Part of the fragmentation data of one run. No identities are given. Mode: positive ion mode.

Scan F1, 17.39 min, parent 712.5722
678.5481,33;
677.5416,146;
660.5219,242;
659.5224,1000;
422.2918,93;
421.2943,663;
347.2572,274;
329.2422,39;
314.2766,73;
313.2744,652;
177.1273,38;
141.0908,61;
121.0993,31;
109.1002,43;
81.0698,33

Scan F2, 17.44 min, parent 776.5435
759.5052,43;
575.4001,78;
557.3991,78;
443.2644,34;
315.1872,224;
314.1819,763;
313.1778,1000;
297.1761,59;
296.1720,188;
295.1696,592;
285.1876,51;
277.1593,69;
268.1772,44;
267.1747,280;
253.1187,49;
251.1753,34;
249.1632,43;
239.1787,57;
239.1408,31;
239.1050,41;
227.1076,40;
225.1281,44;
211.1112,33;
197.0968,32;
175.0727,41;
151.0723,30;
150.1006,37;
149.0970,127;
121.1001,35;
107.0478,67

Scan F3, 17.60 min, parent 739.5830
739.5775,41;
662.5226,34;
550.4039,153;
439.2915,30;
438.2847,290;
420.2733,43;
327.1653,51;
326.1581,333;
309.1496,107;
308.1479,1000;
290.1389,46;
267.1776,34

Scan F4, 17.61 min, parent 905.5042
905.5029,118;
628.2090,382;
627.2088,1000

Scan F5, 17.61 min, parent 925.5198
925.5209,186;
907.5057,131;
906.5184,73;
648.2317,32;
647.2197,221;
646.2191,212;
645.2095,68;
630.2079,140;
629.2055,1000;
628.2092,777;
627.2045,238;
233.1736,62;
175.1331,74;
157.1189,66;
117.0895,82;
99.0789,42

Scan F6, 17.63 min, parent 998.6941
560.4087,50;
559.3962,266;
542.3903,289;
541.4623,32;
541.3874,1000;
423.2696,95;
369.2347,31;
369.1897,193;
351.1804,93;
336.2582,60;
335.2558,600;
333.1682,36;
282.1762,72;
281.1737,750;
279.1569,71;
267.1617,36;
261.2208,101;
243.2077,40;
225.1500,49;
207.1385,288;
189.1276,64;
173.1301,44;
171.1153,72;
161.1294,53;
147.1180,123;
145.0983,43;
135.1136,33;
127.0384,59;
109.0282,32;
107.0855,34;
105.0666,56;
95.0870,51;
93.0705,33;
81.0707,43;
79.0520,31

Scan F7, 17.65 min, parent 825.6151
637.4629,160;
636.4462,209;
618.5101,290;
617.5182,112;
600.4996,207;
526.3003,65;
525.3373,73;
524.3035,115;
506.3145,68;
464.3039,532;
440.3261,61;
395.1858,63;
394.2423,113;
394.1891,521;
353.2700,61;
352.1702,660;
350.1539,85;
340.2915,704;
339.2892,1000;
337.2754,145;
336.2614,471;
335.3133,73;
335.2557,903;
334.1659,841;
317.2470,97;
316.1559,67;
295.1685,109;
262.2255,131;
261.2224,264;
255.1916,79;
243.2097,61;
208.0800,67;
191.1076,72;
159.1137,115;
95.0836,131;
73.0305,75

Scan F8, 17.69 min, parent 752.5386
752.5393,1000;
622.4255,33;
549.4041,39;
475.3301,28;
457.3602,32;
445.2718,24;
403.3298,28;
337.2678,60;
314.1786,56;
313.1789,213;
312.1967,22;
296.1616,31;
295.2247,27;
295.1686,135;
279.1795,48;
277.1483,28;
267.1819,85;
255.2045,25;
255.1440,32;
239.1823,25;
237.1328,22;
227.1060,35;
225.1276,32;
224.1310,30;
215.1744,33;
209.1345,37;
198.1334,24;
183.1797,25;
159.1196,46;
157.1039,37;
151.1109,71;
137.1044,43;
125.0770,31;
123.1253,40;
119.0865,36;
81.0719,24

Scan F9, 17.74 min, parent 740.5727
740.5662,53;
592.5023,38;
591.4940,217;
574.4927,46;
573.4813,171;
551.4224,94;
550.4135,81;
439.2925,43;
438.2821,104;
421.2869,44;
420.2757,50;
336.2599,84;
335.2560,540;
326.1606,85;
317.2482,32;
314.2755,81;
313.2737,802;
309.1506,328;
308.1490,1000;
290.1400,57;
262.2251,33;
262.1416,49;
261.2198,233;
244.1371,33;
243.2093,40;
234.1486,40;
150.0759,63;
115.0371,31

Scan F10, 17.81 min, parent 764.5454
563.4097,61;
545.3972,44;
461.2654,53;
443.2526,31;
314.1812,54;
313.1786,472;
297.1840,90;
296.1727,89;
295.1686,1000;
285.1845,48;
279.1725,48;
277.1590,137;
268.1774,73;
267.1734,586;
255.1351,38;
253.1220,90;
249.1612,69;
239.1792,103;
239.1425,42;
239.1048,48;
237.1274,78;
235.1112,33;
227.1047,68;
225.1259,94;
211.1103,61;
197.1309,39;
183.1174,36;
159.0797,34;
149.0957,183;
121.1012,37;
109.1005,34;
107.0478,71

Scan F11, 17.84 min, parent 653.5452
506.3789,36;
394.2566,136;
283.1354,51;
282.1322,568;
265.1238,99;
264.1221,1000;
192.1367,88;
190.1245,49

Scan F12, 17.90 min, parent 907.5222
907.5192,363;
630.2263,283;
629.2234,1000;
628.2155,132;
598.1984,50;
597.1971,185;
570.2047,115;
569.2026,427

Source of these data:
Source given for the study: eudicotyledons
MS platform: Maxis II q-TOF
Preparation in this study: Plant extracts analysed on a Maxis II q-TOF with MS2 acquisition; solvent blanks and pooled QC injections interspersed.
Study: Various plant parts
Keywords: Euphorbia, LC-MS
